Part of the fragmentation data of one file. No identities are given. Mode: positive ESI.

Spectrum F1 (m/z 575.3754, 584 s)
Ion m/z|int [%]
54.0095|100
130.1589|19
227.2007|38
228.2319|29
278.2480|36
350.2690|19
355.2458|57
399.2717|61
409.2731|19
413.2513|41
415.2673|18
443.2978|56
457.2771|76
458.2806|17
460.7995|23
480.3346|21
482.3682|35
482.8130|29
485.2927|26
487.3241|72
488.3263|19
496.3465|39
501.3033|65
504.8262|23
509.3679|25
526.3942|67
527.3962|18
529.3086|18
531.3499|90
532.3524|34
540.3732|30
545.3292|45
553.3936|24
570.4207|77
571.4240|26
575.3761|78

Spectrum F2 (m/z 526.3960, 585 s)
Ion m/z|int [%]
227.2011|100
509.3690|16
526.3956|38

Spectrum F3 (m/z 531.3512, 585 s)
Ion m/z|int [%]
531.3512|100

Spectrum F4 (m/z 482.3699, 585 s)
Ion m/z|int [%]
227.2017|100
465.3452|16
482.3695|18

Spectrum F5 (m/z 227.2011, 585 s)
Ion m/z|int [%]
227.2037|100

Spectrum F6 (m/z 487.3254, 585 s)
Ion m/z|int [%]
487.3285|100

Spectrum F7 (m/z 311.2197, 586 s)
Ion m/z|int [%]
54.0095|100
68.0122|17
130.1589|18
149.0232|6
205.0858|7
210.0737|7
227.2008|62
228.2314|42
278.2477|9
279.1592|7
283.2243|7
289.2375|12
299.1828|6
301.1411|16
311.2199|52

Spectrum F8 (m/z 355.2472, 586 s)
Ion m/z|int [%]
355.2496|100

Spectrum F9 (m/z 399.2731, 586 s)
Ion m/z|int [%]
399.2758|100

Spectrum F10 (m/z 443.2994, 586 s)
Ion m/z|int [%]
443.3016|100

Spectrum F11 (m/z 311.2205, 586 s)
Ion m/z|int [%]
311.2196|100

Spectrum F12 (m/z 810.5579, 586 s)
Ion m/z|int [%]
810.5541|100

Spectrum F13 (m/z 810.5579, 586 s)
Ion m/z|int [%]
227.2044|100
793.5433|69

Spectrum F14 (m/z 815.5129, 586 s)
Ion m/z|int [%]
815.5270|100

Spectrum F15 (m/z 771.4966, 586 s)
Ion m/z|int [%]
54.0094|100
68.0121|17
130.1590|18
227.2011|31
228.2321|16
301.1421|16
311.2203|27
323.2226|13
349.2730|14
355.2467|64
377.2906|17
399.2727|73
400.2750|16
429.3734|28
438.3431|18
443.2988|66
444.3022|16
482.3694|19
487.3250|43
526.3952|13
531.3500|22
550.8325|13
572.8458|13
619.4185|14
722.4091|16
741.9249|16
742.4268|14
744.4222|23
744.9180|15
761.4598|15
763.9385|24
764.4398|20
766.4307|29
766.5316|16
766.9324|18
771.4918|24

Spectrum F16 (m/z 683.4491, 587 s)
Ion m/z|int [%]
54.0091|59
68.0118|10
130.1586|11
227.2005|16
301.1415|8
311.2195|13
342.2287|16
342.7303|6
349.2735|8
353.2448|13
355.2464|30
356.2494|6
367.2616|42
367.7633|16
377.2895|8
399.2724|35
400.2749|8
421.3159|6
438.3425|9
443.2984|28
444.3011|7
482.3690|9
487.3240|19
510.3575|6
528.8198|7
529.3226|6
531.3497|9
548.3544|7
550.8318|11
551.3342|8
553.3110|8
570.3685|6
572.8454|8
573.3488|6
619.4185|6
683.4493|100

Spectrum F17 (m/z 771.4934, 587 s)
Ion m/z|int [%]
771.4920|100

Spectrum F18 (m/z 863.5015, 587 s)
Ion m/z|int [%]
73.0289|9
227.2032|100
228.2063|51

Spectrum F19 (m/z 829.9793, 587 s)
Ion m/z|int [%]
227.2036|15
829.9874|100

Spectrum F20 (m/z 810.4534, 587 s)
Ion m/z|int [%]
810.4485|100

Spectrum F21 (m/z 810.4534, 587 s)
Ion m/z|int [%]
227.2007|6
792.5229|2
810.4456|100

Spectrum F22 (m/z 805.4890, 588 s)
Ion m/z|int [%]
227.2019|25
805.4896|100

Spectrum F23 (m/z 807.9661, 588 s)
Ion m/z|int [%]
807.9686|100

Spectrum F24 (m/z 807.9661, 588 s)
Ion m/z|int [%]
227.2019|18
807.9688|100

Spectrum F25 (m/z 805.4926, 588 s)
Ion m/z|int [%]
54.0099|100
130.1603|18
353.2725|62
355.2499|19
399.2758|21
429.3773|29
506.8111|27
509.2892|19
526.3472|18
528.8248|34
529.3267|22
531.3044|23
550.8373|18
700.4050|19
719.9187|23
720.4194|19
722.4128|28
739.4539|21
741.9327|33
742.4338|27
744.4246|37
744.9250|26
761.4676|27
761.9691|19
763.9457|43
764.4463|34
766.4379|46
766.9368|31
783.4813|28
783.9824|21
785.9600|49
786.4607|38
788.4470|44
788.9461|32
789.4508|18
805.4942|28

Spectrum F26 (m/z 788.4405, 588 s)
Ion m/z|int [%]
788.4380|100

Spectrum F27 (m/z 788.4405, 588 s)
Ion m/z|int [%]
227.2023|9
788.4330|100

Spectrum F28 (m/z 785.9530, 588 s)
Ion m/z|int [%]
785.9521|100

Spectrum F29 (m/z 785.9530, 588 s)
Ion m/z|int [%]
227.2005|16
785.9552|100

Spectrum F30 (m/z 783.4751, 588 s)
Ion m/z|int [%]
783.4740|100

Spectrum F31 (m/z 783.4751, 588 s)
Ion m/z|int [%]
227.2007|27
783.4742|100

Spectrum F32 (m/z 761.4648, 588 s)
Ion m/z|int [%]
54.0094|84
68.0121|14
130.1596|16
261.2230|14
335.2603|14
353.2709|100
354.2747|22
367.2636|30
375.2534|19
409.2761|15
429.3757|37
484.7962|16
487.2873|23
504.3318|18
506.8091|35
507.3110|20
509.2873|22
526.3450|14
528.8229|24
529.3246|17
531.3017|17
697.9027|14
700.4009|19
717.4386|16
719.9163|23
720.4183|18
722.4112|29
722.9127|17
733.5180|31
734.5202|14
739.4517|19
741.9302|33
742.4316|26
744.4220|36
744.9209|25
761.4659|25

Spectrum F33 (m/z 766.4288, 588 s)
Ion m/z|int [%]
766.4276|100

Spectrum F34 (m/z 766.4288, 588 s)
Ion m/z|int [%]
227.2023|12
577.5185|3
766.4235|100

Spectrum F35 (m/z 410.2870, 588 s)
Ion m/z|int [%]
410.2929|100

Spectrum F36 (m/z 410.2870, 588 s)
Ion m/z|int [%]
392.2826|100

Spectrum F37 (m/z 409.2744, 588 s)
Ion m/z|int [%]
409.2746|100

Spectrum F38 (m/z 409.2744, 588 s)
Ion m/z|int [%]
409.2744|100

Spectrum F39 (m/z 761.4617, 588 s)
Ion m/z|int [%]
227.2017|21
761.4611|100

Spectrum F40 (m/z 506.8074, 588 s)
Ion m/z|int [%]
227.2020|100
506.8052|64
